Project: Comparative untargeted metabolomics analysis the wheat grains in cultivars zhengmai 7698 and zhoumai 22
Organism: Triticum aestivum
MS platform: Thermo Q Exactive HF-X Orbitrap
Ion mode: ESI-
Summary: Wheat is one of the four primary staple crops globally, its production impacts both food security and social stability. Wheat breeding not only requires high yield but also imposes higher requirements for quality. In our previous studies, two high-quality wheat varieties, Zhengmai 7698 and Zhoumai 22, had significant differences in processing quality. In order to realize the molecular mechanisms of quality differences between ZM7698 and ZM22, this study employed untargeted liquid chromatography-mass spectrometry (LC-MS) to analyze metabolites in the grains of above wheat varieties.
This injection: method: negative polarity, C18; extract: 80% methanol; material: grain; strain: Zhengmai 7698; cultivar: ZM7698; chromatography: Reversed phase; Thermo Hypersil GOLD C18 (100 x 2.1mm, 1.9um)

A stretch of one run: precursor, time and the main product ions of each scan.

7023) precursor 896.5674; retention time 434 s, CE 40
| mass | height [%] |
| ---: | ---: |
| 116.125 | 11 |
| 160.904 | 11 |
| 167.139 | 12 |
| 208.974 | 10 |
| 213.839 | 100 |
| 213.865 | 84 |
| 278.311 | 10 |
| 300.997 | 51 |
| 406.160 | 11 |
| 414.049 | 13 |

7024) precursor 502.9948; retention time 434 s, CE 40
| mass | height [%] |
| ---: | ---: |
| 215.200 | 12 |
| 215.224 | 100 |
| 249.896 | 9 |
| 298.718 | 8 |
| 300.987 | 33 |
| 442.995 | 13 |
| 462.995 | 12 |
| 482.999 | 17 |

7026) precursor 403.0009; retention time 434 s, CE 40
| mass | height [%] |
| ---: | ---: |
| 88.958 | 11 |
| 266.987 | 22 |
| 300.979 | 42 |
| 301.015 | 16 |
| 314.990 | 19 |
| 316.987 | 18 |
| 335.223 | 18 |
| 342.986 | 25 |
| 362.992 | 31 |
| 382.934 | 14 |
| 382.993 | 55 |
| 402.997 | 100 |

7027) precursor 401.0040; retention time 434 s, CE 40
| mass | height [%] |
| ---: | ---: |
| 112.986 | 67 |
| 114.148 | 21 |
| 320.998 | 38 |
| 340.994 | 100 |
| 352.988 | 34 |
| 360.999 | 44 |
| 381.003 | 85 |

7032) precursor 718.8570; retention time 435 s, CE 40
| mass | height [%] |
| ---: | ---: |
| 64.905 | 10 |
| 123.033 | 13 |
| 254.230 | 12 |
| 300.994 | 100 |
| 639.865 | 15 |
| 709.954 | 18 |

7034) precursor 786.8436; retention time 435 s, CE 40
| mass | height [%] |
| ---: | ---: |
| 64.908 | 9 |
| 64.912 | 8 |
| 74.916 | 9 |
| 94.099 | 9 |
| 213.951 | 53 |
| 213.977 | 100 |
| 267.916 | 9 |
| 300.973 | 23 |
| 312.277 | 11 |
| 609.831 | 9 |

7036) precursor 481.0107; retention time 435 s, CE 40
| mass | height [%] |
| ---: | ---: |
| 66.059 | 10 |
| 111.991 | 11 |
| 125.830 | 10 |
| 212.142 | 12 |
| 216.004 | 100 |
| 247.137 | 11 |
| 255.237 | 27 |
| 300.986 | 27 |
| 400.993 | 14 |
| 420.996 | 16 |
| 440.992 | 20 |
| 461.009 | 13 |
| 481.008 | 43 |

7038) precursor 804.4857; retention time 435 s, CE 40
| mass | height [%] |
| ---: | ---: |
| 78.958 | 13 |
| 255.236 | 38 |
| 281.248 | 100 |
| 300.965 | 19 |
| 301.027 | 16 |
| 342.685 | 10 |
| 494.469 | 10 |
| 541.068 | 11 |
| 710.180 | 9 |
| 725.113 | 9 |
| 744.562 | 12 |

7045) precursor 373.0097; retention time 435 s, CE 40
| mass | height [%] |
| ---: | ---: |
| 91.022 | 25 |
| 146.961 | 66 |
| 174.956 | 100 |
| 225.010 | 29 |
| 228.991 | 18 |
| 264.992 | 17 |
| 266.990 | 26 |
| 292.989 | 16 |
| 304.919 | 65 |
| 312.995 | 17 |
| 332.999 | 14 |
| 352.994 | 42 |
| 357.014 | 71 |
| 373.005 | 81 |

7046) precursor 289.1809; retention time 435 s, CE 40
| mass | height [%] |
| ---: | ---: |
| 112.986 | 18 |
| 116.995 | 9 |
| 130.984 | 29 |
| 146.961 | 39 |
| 158.978 | 33 |
| 174.955 | 69 |
| 213.838 | 89 |
| 213.864 | 35 |
| 228.992 | 23 |
| 240.993 | 31 |
| 243.102 | 9 |
| 248.999 | 28 |
| 268.988 | 27 |
| 289.181 | 100 |

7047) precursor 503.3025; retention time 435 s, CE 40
| mass | height [%] |
| ---: | ---: |
| 149.188 | 10 |
| 159.096 | 10 |
| 191.078 | 10 |
| 216.001 | 100 |
| 300.979 | 21 |
| 381.244 | 11 |
| 399.257 | 15 |
| 483.008 | 20 |
| 503.304 | 55 |

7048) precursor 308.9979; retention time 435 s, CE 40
| mass | height [%] |
| ---: | ---: |
| 96.959 | 28 |
| 104.953 | 100 |
| 110.976 | 15 |
| 204.992 | 15 |
| 213.972 | 90 |
| 240.936 | 15 |
| 240.993 | 24 |
| 241.185 | 14 |
| 242.990 | 14 |
| 268.989 | 17 |
| 288.995 | 30 |
| 291.197 | 54 |
| 300.976 | 17 |
| 308.998 | 39 |

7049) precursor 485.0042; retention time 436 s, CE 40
| mass | height [%] |
| ---: | ---: |
| 160.017 | 36 |
| 175.040 | 93 |
| 213.905 | 23 |
| 213.944 | 100 |
| 213.985 | 70 |
| 214.018 | 28 |
| 222.964 | 22 |
| 248.027 | 21 |
| 252.998 | 20 |
| 301.002 | 38 |
| 349.248 | 23 |
| 425.000 | 26 |
| 465.003 | 28 |
| 485.005 | 78 |

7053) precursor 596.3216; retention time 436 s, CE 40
| mass | height [%] |
| ---: | ---: |
| 78.958 | 41 |
| 115.096 | 7 |
| 152.996 | 11 |
| 168.044 | 10 |
| 179.013 | 9 |
| 195.140 | 8 |
| 223.135 | 14 |
| 224.072 | 17 |
| 242.082 | 11 |
| 293.212 | 100 |
| 301.006 | 11 |
| 359.412 | 7 |
| 518.295 | 28 |
| 536.309 | 31 |

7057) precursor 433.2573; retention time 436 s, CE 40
| mass | height [%] |
| ---: | ---: |
| 123.045 | 8 |
| 152.997 | 10 |
| 160.976 | 6 |
| 213.750 | 100 |
| 300.975 | 19 |
| 315.162 | 16 |
| 347.260 | 49 |
| 352.988 | 10 |
| 365.270 | 38 |
| 369.244 | 12 |
| 372.996 | 17 |
| 387.252 | 66 |
| 392.991 | 9 |
| 413.008 | 19 |

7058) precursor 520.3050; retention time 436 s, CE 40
| mass | height [%] |
| ---: | ---: |
| 78.958 | 13 |
| 112.984 | 100 |
| 180.975 | 12 |
| 195.141 | 11 |
| 215.869 | 27 |
| 215.894 | 7 |
| 224.072 | 5 |
| 248.960 | 43 |
| 277.221 | 15 |
| 295.228 | 46 |
| 300.975 | 7 |
| 301.008 | 5 |
| 316.949 | 17 |
| 520.306 | 71 |

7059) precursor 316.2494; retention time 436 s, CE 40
| mass | height [%] |
| ---: | ---: |
| 112.985 | 100 |
| 180.972 | 14 |
| 216.912 | 6 |
| 216.938 | 4 |
| 248.964 | 4 |

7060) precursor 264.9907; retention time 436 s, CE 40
| mass | height [%] |
| ---: | ---: |
| 96.959 | 100 |
| 112.986 | 9 |
| 178.993 | 11 |
| 216.930 | 4 |
| 216.989 | 19 |
| 224.999 | 4 |
| 244.987 | 19 |
| 264.995 | 48 |

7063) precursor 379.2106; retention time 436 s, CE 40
| mass | height [%] |
| ---: | ---: |
| 118.965 | 5 |
| 146.960 | 49 |
| 174.955 | 100 |
| 242.944 | 25 |
| 311.223 | 7 |

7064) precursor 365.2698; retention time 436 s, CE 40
| mass | height [%] |
| ---: | ---: |
| 160.975 | 5 |
| 213.796 | 12 |
| 300.989 | 4 |
| 347.259 | 100 |
| 365.271 | 71 |

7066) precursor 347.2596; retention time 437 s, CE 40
| mass | height [%] |
| ---: | ---: |
| 78.039 | 2 |
| 238.993 | 3 |
| 240.990 | 7 |
| 260.998 | 2 |
| 278.987 | 8 |
| 279.197 | 3 |
| 286.995 | 4 |
| 300.996 | 16 |
| 306.978 | 10 |
| 326.984 | 13 |
| 329.246 | 2 |
| 347.260 | 100 |

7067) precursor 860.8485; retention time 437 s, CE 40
| mass | height [%] |
| ---: | ---: |
| 98.856 | 6 |
| 101.080 | 6 |
| 199.087 | 7 |
| 213.983 | 100 |
| 214.003 | 6 |
| 301.007 | 21 |
| 657.535 | 6 |

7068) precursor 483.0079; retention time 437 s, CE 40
| mass | height [%] |
| ---: | ---: |
| 82.876 | 7 |
| 85.867 | 7 |
| 112.977 | 6 |
| 112.986 | 6 |
| 161.821 | 7 |
| 213.995 | 19 |
| 214.019 | 100 |
| 300.987 | 36 |
| 302.934 | 7 |
| 318.981 | 8 |
| 422.999 | 7 |
| 443.011 | 10 |
| 462.998 | 10 |
| 483.009 | 26 |

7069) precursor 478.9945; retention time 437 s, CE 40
| mass | height [%] |
| ---: | ---: |
| 53.927 | 11 |
| 92.862 | 14 |
| 111.096 | 13 |
| 300.965 | 23 |
| 301.007 | 100 |
| 343.265 | 25 |
| 398.994 | 15 |
| 417.896 | 14 |
| 438.994 | 28 |
| 458.986 | 22 |
| 478.994 | 61 |

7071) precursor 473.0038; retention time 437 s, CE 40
| mass | height [%] |
| ---: | ---: |
| 132.980 | 19 |
| 178.992 | 17 |
| 214.006 | 31 |
| 214.049 | 100 |
| 214.086 | 35 |
| 214.118 | 16 |
| 301.003 | 22 |
| 366.990 | 15 |
| 392.986 | 17 |
| 432.995 | 31 |
| 452.997 | 47 |
| 472.998 | 90 |

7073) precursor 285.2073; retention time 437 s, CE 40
| mass | height [%] |
| ---: | ---: |
| 78.958 | 24 |
| 120.962 | 17 |
| 148.956 | 53 |
| 157.165 | 4 |
| 178.994 | 14 |
| 197.004 | 5 |
| 216.947 | 8 |
| 216.988 | 17 |
| 219.033 | 4 |
| 244.983 | 24 |
| 264.994 | 33 |
| 267.200 | 6 |
| 268.947 | 8 |
| 285.208 | 100 |

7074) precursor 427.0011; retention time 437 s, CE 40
| mass | height [%] |
| ---: | ---: |
| 86.985 | 13 |
| 112.984 | 75 |
| 154.974 | 15 |
| 215.200 | 100 |
| 222.961 | 46 |
| 252.992 | 9 |
| 290.952 | 20 |
| 290.989 | 11 |
| 301.000 | 23 |
| 346.997 | 12 |
| 367.002 | 14 |
| 386.998 | 17 |
| 406.989 | 15 |
| 426.996 | 57 |

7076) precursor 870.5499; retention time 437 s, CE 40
| mass | height [%] |
| ---: | ---: |
| 62.456 | 25 |
| 78.817 | 9 |
| 82.571 | 10 |
| 213.473 | 98 |
| 213.499 | 100 |
| 300.990 | 55 |
| 394.170 | 11 |
| 498.421 | 10 |

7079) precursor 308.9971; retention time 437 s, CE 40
| mass | height [%] |
| ---: | ---: |
| 96.959 | 31 |
| 104.953 | 100 |
| 110.976 | 21 |
| 112.985 | 12 |
| 174.957 | 12 |
| 204.991 | 15 |
| 240.934 | 13 |
| 240.989 | 25 |
| 241.184 | 11 |
| 242.988 | 13 |
| 268.987 | 23 |
| 288.995 | 27 |
| 291.197 | 39 |
| 300.979 | 41 |

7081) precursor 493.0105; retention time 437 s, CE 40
| mass | height [%] |
| ---: | ---: |
| 78.958 | 59 |
| 80.078 | 22 |
| 112.985 | 33 |
| 174.956 | 54 |
| 288.938 | 33 |
| 301.005 | 63 |
| 412.992 | 28 |
| 473.001 | 52 |
| 493.006 | 100 |

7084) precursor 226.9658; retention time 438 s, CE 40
| mass | height [%] |
| ---: | ---: |
| 86.993 | 5 |
| 102.988 | 18 |
| 114.988 | 15 |
| 130.983 | 89 |
| 140.996 | 6 |
| 142.993 | 9 |
| 158.978 | 100 |
| 163.000 | 8 |
| 178.992 | 14 |
| 181.073 | 7 |
| 206.989 | 10 |
| 207.007 | 5 |
| 210.976 | 5 |
| 216.225 | 23 |

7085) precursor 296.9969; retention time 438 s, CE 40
| mass | height [%] |
| ---: | ---: |
| 102.956 | 10 |
| 132.981 | 15 |
| 149.009 | 65 |
| 160.977 | 32 |
| 190.994 | 12 |
| 228.969 | 11 |
| 228.992 | 31 |
| 248.999 | 23 |
| 251.205 | 11 |
| 256.988 | 47 |
| 264.985 | 33 |
| 276.995 | 44 |
| 281.019 | 14 |
| 297.001 | 100 |

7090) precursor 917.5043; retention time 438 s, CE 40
| mass | height [%] |
| ---: | ---: |
| 73.889 | 24 |
| 216.272 | 21 |
| 300.974 | 100 |
| 301.016 | 53 |
| 597.452 | 26 |
| 710.496 | 35 |

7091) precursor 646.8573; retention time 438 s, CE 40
| mass | height [%] |
| ---: | ---: |
| 51.863 | 13 |
| 54.877 | 12 |
| 62.541 | 24 |
| 62.545 | 27 |
| 125.531 | 12 |
| 300.982 | 100 |

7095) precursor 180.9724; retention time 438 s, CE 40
| mass | height [%] |
| ---: | ---: |
| 112.985 | 100 |

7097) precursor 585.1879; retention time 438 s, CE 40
| mass | height [%] |
| ---: | ---: |
| 112.985 | 92 |
| 118.128 | 16 |
| 172.903 | 17 |
| 174.958 | 53 |
| 223.097 | 23 |
| 300.994 | 100 |
| 313.241 | 36 |
| 381.230 | 45 |
| 405.064 | 19 |

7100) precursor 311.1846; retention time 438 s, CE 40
| mass | height [%] |
| ---: | ---: |
| 118.965 | 8 |
| 146.960 | 52 |
| 174.955 | 100 |
| 242.943 | 8 |
| 243.196 | 8 |

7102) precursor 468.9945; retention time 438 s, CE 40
| mass | height [%] |
| ---: | ---: |
| 112.986 | 63 |
| 119.921 | 20 |
| 216.912 | 100 |
| 216.940 | 76 |
| 248.963 | 23 |
| 292.053 | 19 |
| 301.003 | 32 |
| 388.996 | 39 |
| 409.002 | 34 |
| 429.001 | 29 |
| 449.012 | 41 |
| 468.999 | 87 |

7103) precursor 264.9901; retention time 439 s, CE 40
| mass | height [%] |
| ---: | ---: |
| 96.959 | 100 |
| 112.985 | 10 |
| 178.994 | 7 |
| 204.994 | 5 |
| 216.989 | 17 |
| 224.999 | 4 |
| 244.988 | 16 |

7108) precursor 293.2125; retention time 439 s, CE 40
| mass | height [%] |
| ---: | ---: |
| 79.956 | 87 |
| 89.023 | 100 |
| 92.996 | 13 |
| 96.959 | 91 |
| 157.011 | 61 |
| 197.120 | 32 |
| 221.157 | 13 |
| 225.186 | 47 |
| 233.006 | 15 |
| 242.990 | 14 |
| 245.155 | 15 |
| 252.993 | 31 |
| 273.000 | 31 |
| 275.206 | 22 |

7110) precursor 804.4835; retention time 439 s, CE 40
| mass | height [%] |
| ---: | ---: |
| 78.958 | 9 |
| 108.901 | 6 |
| 215.022 | 33 |
| 215.049 | 43 |
| 255.234 | 28 |
| 279.236 | 11 |
| 281.248 | 100 |
| 300.985 | 19 |
| 522.654 | 6 |
| 744.557 | 14 |
| 762.586 | 7 |

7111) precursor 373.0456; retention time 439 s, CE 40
| mass | height [%] |
| ---: | ---: |
| 74.990 | 14 |
| 91.021 | 47 |
| 146.960 | 72 |
| 174.955 | 96 |
| 208.979 | 21 |
| 215.164 | 100 |
| 225.008 | 16 |
| 266.990 | 16 |
| 301.003 | 24 |
| 304.913 | 58 |
| 312.994 | 15 |
| 327.150 | 41 |
| 352.993 | 27 |
| 357.014 | 49 |

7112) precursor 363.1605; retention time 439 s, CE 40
| mass | height [%] |
| ---: | ---: |
| 102.988 | 6 |
| 112.985 | 4 |
| 114.988 | 17 |
| 130.983 | 44 |
| 158.978 | 100 |
| 214.055 | 35 |
| 214.081 | 21 |
| 226.966 | 44 |
| 301.001 | 16 |
| 302.992 | 12 |
| 322.999 | 12 |
| 334.121 | 26 |
| 343.004 | 12 |
| 363.160 | 69 |

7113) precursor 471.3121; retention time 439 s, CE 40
| mass | height [%] |
| ---: | ---: |
| 109.066 | 20 |
| 112.986 | 12 |
| 126.916 | 9 |
| 209.156 | 12 |
| 214.957 | 100 |
| 233.828 | 10 |
| 300.978 | 21 |
| 301.018 | 15 |
| 338.677 | 9 |
| 390.994 | 13 |
| 411.002 | 10 |
| 430.995 | 16 |
| 451.002 | 19 |
| 471.316 | 61 |

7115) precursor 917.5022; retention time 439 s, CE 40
| mass | height [%] |
| ---: | ---: |
| 82.063 | 23 |
| 300.927 | 27 |
| 300.988 | 100 |
| 710.341 | 26 |

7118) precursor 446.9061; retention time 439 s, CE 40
| mass | height [%] |
| ---: | ---: |
| 146.960 | 44 |
| 174.955 | 100 |
| 216.917 | 8 |
| 242.943 | 47 |
| 310.931 | 8 |

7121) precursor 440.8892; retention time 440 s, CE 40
| mass | height [%] |
| ---: | ---: |
| 59.085 | 6 |
| 146.960 | 58 |
| 174.955 | 100 |
| 213.795 | 16 |
| 213.821 | 96 |
| 241.724 | 6 |
| 300.971 | 17 |
| 301.012 | 11 |
| 304.914 | 71 |
| 327.154 | 16 |
| 420.999 | 18 |

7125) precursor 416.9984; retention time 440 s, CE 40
| mass | height [%] |
| ---: | ---: |
| 96.960 | 19 |
| 159.135 | 22 |
| 212.935 | 22 |
| 288.994 | 18 |
| 290.991 | 32 |
| 300.973 | 48 |
| 301.013 | 27 |
| 336.995 | 29 |
| 349.246 | 24 |
| 356.988 | 21 |
| 376.992 | 44 |
| 397.001 | 71 |
| 402.202 | 19 |
| 417.000 | 100 |

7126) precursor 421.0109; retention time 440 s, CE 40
| mass | height [%] |
| ---: | ---: |
| 51.064 | 10 |
| 97.113 | 11 |
| 120.962 | 19 |
| 148.956 | 100 |
| 174.956 | 15 |
| 216.946 | 28 |
| 284.272 | 15 |
| 284.935 | 37 |
| 300.995 | 29 |
| 380.993 | 20 |
| 400.997 | 23 |
| 421.005 | 46 |

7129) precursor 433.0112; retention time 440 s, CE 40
| mass | height [%] |
| ---: | ---: |
| 71.038 | 19 |
| 92.928 | 23 |
| 131.083 | 56 |
| 228.214 | 19 |
| 284.980 | 77 |
| 300.973 | 26 |
| 301.008 | 31 |
| 347.259 | 100 |
| 365.274 | 44 |
| 387.258 | 57 |
| 393.001 | 28 |
| 409.877 | 23 |
| 412.987 | 23 |

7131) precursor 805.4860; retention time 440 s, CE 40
| mass | height [%] |
| ---: | ---: |
| 60.982 | 13 |
| 78.958 | 22 |
| 255.236 | 17 |
| 281.254 | 41 |
| 282.257 | 40 |
| 300.999 | 100 |
| 632.096 | 14 |
| 710.076 | 29 |

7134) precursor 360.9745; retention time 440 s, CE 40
| mass | height [%] |
| ---: | ---: |
| 79.956 | 10 |
| 89.023 | 73 |
| 96.959 | 10 |
| 152.874 | 10 |
| 157.011 | 79 |
| 252.991 | 20 |
| 280.986 | 15 |
| 292.990 | 11 |
| 293.143 | 14 |
| 293.175 | 100 |
| 293.208 | 10 |
| 300.988 | 45 |
| 320.997 | 17 |
| 340.994 | 34 |

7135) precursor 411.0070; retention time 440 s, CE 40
| mass | height [%] |
| ---: | ---: |
| 110.033 | 11 |
| 196.157 | 14 |
| 254.989 | 14 |
| 300.983 | 100 |
| 302.988 | 18 |
| 343.259 | 19 |
| 350.991 | 33 |
| 370.999 | 37 |
| 390.989 | 26 |
| 411.002 | 88 |

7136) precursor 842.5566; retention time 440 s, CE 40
| mass | height [%] |
| ---: | ---: |
| 89.079 | 18 |
| 139.038 | 18 |
| 279.235 | 22 |
| 300.974 | 100 |
| 301.016 | 48 |
| 710.225 | 43 |

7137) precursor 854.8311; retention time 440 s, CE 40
| mass | height [%] |
| ---: | ---: |
| 189.965 | 23 |
| 300.863 | 28 |
| 300.986 | 100 |
| 586.019 | 23 |
| 607.994 | 23 |
| 745.385 | 24 |
| 787.355 | 26 |

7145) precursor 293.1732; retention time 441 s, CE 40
| mass | height [%] |
| ---: | ---: |
| 79.956 | 9 |
| 89.023 | 11 |
| 96.959 | 12 |
| 157.011 | 7 |
| 197.119 | 2 |
| 225.186 | 14 |
| 243.139 | 2 |
| 245.151 | 6 |
| 252.993 | 3 |
| 264.993 | 2 |
| 265.182 | 3 |
| 272.999 | 3 |
| 277.146 | 2 |
| 293.175 | 100 |

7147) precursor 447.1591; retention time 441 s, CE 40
| mass | height [%] |
| ---: | ---: |
| 112.984 | 6 |
| 146.960 | 47 |
| 174.955 | 100 |
| 214.765 | 8 |
| 225.009 | 5 |
| 242.944 | 46 |
| 243.197 | 9 |
| 300.995 | 4 |
| 310.931 | 7 |
| 311.185 | 8 |

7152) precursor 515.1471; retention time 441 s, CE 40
| mass | height [%] |
| ---: | ---: |
| 112.985 | 10 |
| 146.960 | 42 |
| 174.955 | 100 |
| 242.944 | 48 |
| 243.197 | 6 |
| 310.931 | 18 |
| 311.184 | 6 |

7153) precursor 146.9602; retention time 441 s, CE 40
| mass | height [%] |
| ---: | ---: |
| 60.078 | 27 |
| 118.966 | 100 |
| 141.126 | 26 |
| 146.962 | 31 |

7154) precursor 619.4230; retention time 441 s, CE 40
| mass | height [%] |
| ---: | ---: |
| 93.893 | 30 |
| 116.003 | 36 |
| 300.999 | 100 |
| 409.688 | 35 |
| 551.391 | 34 |

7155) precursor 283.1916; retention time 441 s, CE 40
| mass | height [%] |
| ---: | ---: |
| 59.013 | 65 |
| 116.996 | 13 |
| 166.994 | 14 |
| 194.988 | 10 |
| 214.995 | 17 |
| 215.165 | 100 |
| 216.992 | 28 |
| 221.191 | 73 |
| 223.003 | 12 |
| 239.203 | 11 |
| 242.990 | 19 |
| 254.989 | 10 |
| 262.996 | 15 |
| 265.185 | 25 |

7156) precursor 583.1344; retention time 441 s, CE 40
| mass | height [%] |
| ---: | ---: |
| 112.984 | 8 |
| 146.960 | 42 |
| 174.956 | 100 |
| 242.943 | 42 |
| 310.931 | 25 |
| 378.918 | 6 |

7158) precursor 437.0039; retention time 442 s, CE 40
| mass | height [%] |
| ---: | ---: |
| 136.933 | 11 |
| 146.961 | 12 |
| 164.927 | 68 |
| 174.957 | 15 |
| 214.059 | 100 |
| 214.086 | 55 |
| 232.917 | 30 |
| 242.947 | 13 |
| 300.907 | 27 |
| 301.001 | 34 |
| 376.991 | 16 |
| 396.998 | 17 |
| 417.001 | 13 |
| 437.003 | 53 |

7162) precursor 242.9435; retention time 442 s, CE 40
| mass | height [%] |
| ---: | ---: |
| 99.080 | 5 |
| 118.965 | 15 |
| 127.112 | 6 |
| 146.960 | 76 |
| 174.955 | 100 |
| 197.190 | 10 |

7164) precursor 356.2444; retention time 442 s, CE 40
| mass | height [%] |
| ---: | ---: |
| 159.180 | 16 |
| 288.086 | 70 |
| 288.230 | 17 |
| 300.999 | 100 |
| 330.342 | 14 |

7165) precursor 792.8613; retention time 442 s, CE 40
| mass | height [%] |
| ---: | ---: |
| 95.083 | 35 |
| 257.895 | 38 |
| 301.004 | 100 |
| 580.301 | 37 |

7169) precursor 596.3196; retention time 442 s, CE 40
| mass | height [%] |
| ---: | ---: |
| 81.896 | 16 |
| 135.978 | 15 |
| 161.901 | 15 |
| 162.019 | 16 |
| 192.103 | 13 |
| 200.016 | 16 |
| 215.210 | 100 |
| 215.237 | 89 |
| 293.217 | 33 |
| 300.996 | 56 |
| 367.142 | 18 |
| 396.100 | 17 |
| 518.298 | 28 |
| 536.305 | 19 |

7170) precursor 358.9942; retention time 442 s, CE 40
| mass | height [%] |
| ---: | ---: |
| 112.985 | 59 |
| 208.098 | 30 |
| 215.187 | 59 |
| 215.228 | 87 |
| 222.962 | 31 |
| 252.993 | 31 |
| 254.989 | 31 |
| 290.989 | 48 |
| 291.164 | 36 |
| 291.201 | 100 |
| 301.006 | 32 |
| 313.182 | 45 |
| 318.985 | 55 |
| 338.993 | 75 |

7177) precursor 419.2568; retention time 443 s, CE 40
| mass | height [%] |
| ---: | ---: |
| 146.962 | 6 |
| 152.997 | 22 |
| 214.248 | 66 |
| 214.275 | 31 |
| 215.167 | 9 |
| 283.155 | 14 |
| 283.264 | 100 |
| 301.001 | 23 |
| 319.006 | 8 |
| 339.002 | 9 |
| 358.996 | 7 |
| 359.864 | 7 |
| 378.993 | 10 |
| 419.257 | 32 |

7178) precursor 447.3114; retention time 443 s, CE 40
| mass | height [%] |
| ---: | ---: |
| 112.984 | 5 |
| 118.965 | 4 |
| 146.960 | 46 |
| 174.955 | 100 |
| 225.008 | 4 |
| 242.943 | 45 |
| 243.196 | 5 |
| 310.931 | 7 |
| 311.183 | 5 |
| 429.303 | 4 |
| 447.313 | 12 |

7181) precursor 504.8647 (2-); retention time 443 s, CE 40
| mass | height [%] |
| ---: | ---: |
| 164.926 | 100 |
| 174.957 | 64 |
| 213.815 | 87 |
| 213.856 | 64 |
| 221.710 | 36 |
| 232.916 | 24 |
| 279.233 | 71 |
| 300.906 | 48 |
| 340.988 | 26 |
| 376.992 | 22 |
| 424.991 | 24 |
| 444.993 | 29 |
| 464.987 | 33 |
| 485.008 | 35 |

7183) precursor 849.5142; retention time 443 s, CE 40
| mass | height [%] |
| ---: | ---: |
| 78.958 | 100 |
| 90.961 | 11 |
| 96.969 | 29 |
| 99.081 | 11 |
| 152.997 | 45 |
| 223.001 | 14 |
| 241.012 | 53 |
| 271.227 | 95 |
| 279.232 | 73 |
| 300.995 | 63 |
| 340.241 | 13 |
| 390.815 | 12 |
| 530.257 | 12 |
| 764.589 | 12 |

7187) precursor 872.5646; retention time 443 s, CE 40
| mass | height [%] |
| ---: | ---: |
| 70.969 | 24 |
| 112.985 | 26 |
| 294.349 | 19 |
| 300.966 | 39 |
| 301.008 | 100 |
| 369.038 | 21 |
| 710.380 | 26 |
| 710.499 | 39 |

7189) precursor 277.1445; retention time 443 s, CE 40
| mass | height [%] |
| ---: | ---: |
| 116.112 | 16 |
| 127.113 | 22 |
| 134.037 | 39 |
| 140.996 | 18 |
| 164.998 | 15 |
| 190.995 | 15 |
| 192.991 | 32 |
| 205.162 | 59 |
| 216.993 | 23 |
| 228.993 | 40 |
| 233.157 | 34 |
| 236.998 | 29 |
| 256.987 | 41 |
| 277.148 | 100 |

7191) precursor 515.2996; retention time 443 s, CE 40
| mass | height [%] |
| ---: | ---: |
| 112.984 | 5 |
| 146.960 | 43 |
| 174.955 | 100 |
| 242.944 | 49 |
| 310.932 | 15 |
| 515.301 | 5 |

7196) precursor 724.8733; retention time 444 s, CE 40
| mass | height [%] |
| ---: | ---: |
| 51.474 | 11 |
| 62.385 | 19 |
| 62.786 | 11 |
| 65.162 | 12 |
| 146.567 | 14 |
| 216.767 | 100 |
| 300.976 | 17 |
| 301.008 | 18 |

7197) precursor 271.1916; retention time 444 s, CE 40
| mass | height [%] |
| ---: | ---: |
| 116.995 | 5 |
| 145.178 | 4 |
| 154.993 | 6 |
| 164.996 | 4 |
| 202.993 | 10 |
| 204.990 | 18 |
| 209.191 | 47 |
| 223.001 | 4 |
| 225.226 | 4 |
| 230.988 | 5 |
| 250.996 | 12 |
| 253.181 | 36 |
| 261.977 | 4 |
| 271.195 | 100 |

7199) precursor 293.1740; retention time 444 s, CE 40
| mass | height [%] |
| ---: | ---: |
| 79.957 | 17 |
| 89.023 | 100 |
| 96.959 | 100 |
| 112.985 | 11 |
| 157.011 | 68 |
| 205.011 | 11 |
| 209.154 | 36 |
| 221.155 | 13 |
| 225.188 | 31 |
| 236.108 | 11 |
| 242.988 | 10 |
| 252.992 | 29 |
| 272.999 | 13 |
| 275.205 | 20 |

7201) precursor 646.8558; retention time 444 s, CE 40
| mass | height [%] |
| ---: | ---: |
| 52.046 | 14 |
| 143.015 | 15 |
| 300.988 | 100 |
| 446.895 | 16 |

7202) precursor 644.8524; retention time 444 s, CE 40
| mass | height [%] |
| ---: | ---: |
| 67.082 | 15 |
| 300.976 | 100 |
| 301.018 | 35 |
| 402.770 | 15 |

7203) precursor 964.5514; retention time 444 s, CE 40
| mass | height [%] |
| ---: | ---: |
| 283.934 | 26 |
| 300.943 | 39 |
| 301.007 | 100 |
| 301.077 | 31 |
| 329.814 | 28 |
| 710.301 | 28 |

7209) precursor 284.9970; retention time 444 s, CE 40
| mass | height [%] |
| ---: | ---: |
| 57.057 | 7 |
| 78.959 | 25 |
| 89.970 | 7 |
| 120.961 | 49 |
| 125.909 | 8 |
| 148.956 | 100 |
| 159.201 | 8 |
| 178.994 | 21 |
| 216.946 | 15 |
| 216.992 | 31 |
| 224.999 | 11 |
| 244.988 | 30 |
| 264.995 | 49 |
| 267.199 | 10 |

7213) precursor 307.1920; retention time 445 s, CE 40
| mass | height [%] |
| ---: | ---: |
| 102.956 | 100 |
| 112.984 | 13 |
| 170.944 | 9 |
| 217.165 | 13 |
| 266.991 | 8 |
| 286.999 | 6 |
| 300.986 | 4 |
| 307.189 | 10 |

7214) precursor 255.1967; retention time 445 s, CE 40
| mass | height [%] |
| ---: | ---: |
| 78.958 | 8 |
| 92.995 | 11 |
| 128.996 | 5 |
| 140.996 | 5 |
| 166.994 | 7 |
| 170.988 | 5 |
| 186.940 | 8 |
| 187.002 | 7 |
| 194.988 | 11 |
| 214.994 | 25 |
| 217.139 | 12 |
| 217.178 | 7 |
| 235.002 | 14 |
| 255.200 | 100 |

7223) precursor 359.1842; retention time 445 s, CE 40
| mass | height [%] |
| ---: | ---: |
| 112.985 | 43 |
| 222.962 | 17 |
| 250.995 | 17 |
| 252.991 | 19 |
| 254.989 | 18 |
| 290.992 | 48 |
| 291.163 | 23 |
| 291.201 | 96 |
| 300.962 | 34 |
| 301.005 | 100 |
| 313.180 | 33 |
| 318.985 | 31 |
| 338.994 | 57 |
| 359.184 | 64 |

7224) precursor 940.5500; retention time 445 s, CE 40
| mass | height [%] |
| ---: | ---: |
| 202.247 | 10 |
| 216.230 | 100 |
| 300.968 | 13 |
| 301.002 | 26 |
| 457.264 | 12 |
| 463.246 | 11 |
| 498.515 | 12 |

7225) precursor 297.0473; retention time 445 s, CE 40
| mass | height [%] |
| ---: | ---: |
| 92.928 | 19 |
| 132.981 | 13 |
| 149.009 | 39 |
| 160.978 | 34 |
| 216.172 | 9 |
| 216.218 | 27 |
| 228.992 | 26 |
| 237.001 | 14 |
| 248.998 | 14 |
| 256.988 | 39 |
| 264.989 | 22 |
| 276.995 | 36 |
| 281.254 | 14 |
| 297.047 | 100 |

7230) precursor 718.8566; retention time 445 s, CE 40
| mass | height [%] |
| ---: | ---: |
| 63.959 | 23 |
| 72.981 | 27 |
| 103.901 | 24 |
| 300.976 | 100 |
| 301.018 | 56 |
| 395.347 | 25 |
| 397.269 | 26 |

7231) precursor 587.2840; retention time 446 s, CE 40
| mass | height [%] |
| ---: | ---: |
| 78.959 | 21 |
| 110.975 | 12 |
| 112.986 | 12 |
| 152.995 | 29 |
| 178.949 | 8 |
| 178.964 | 7 |
| 241.012 | 22 |
| 271.229 | 49 |
| 300.973 | 11 |
| 301.012 | 9 |
| 343.858 | 5 |
| 442.997 | 5 |
| 567.013 | 7 |
| 587.284 | 100 |

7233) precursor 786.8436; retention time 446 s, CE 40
| mass | height [%] |
| ---: | ---: |
| 69.966 | 13 |
| 202.169 | 15 |
| 216.258 | 100 |
| 228.737 | 14 |
| 279.760 | 14 |
| 300.994 | 40 |
| 315.298 | 15 |
| 434.678 | 15 |
| 497.671 | 14 |
| 561.663 | 16 |

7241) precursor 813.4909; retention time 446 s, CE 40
| mass | height [%] |
| ---: | ---: |
| 149.890 | 10 |
| 190.974 | 12 |
| 197.979 | 10 |
| 215.910 | 24 |
| 215.935 | 100 |
| 300.995 | 32 |
| 591.670 | 14 |
| 790.212 | 13 |
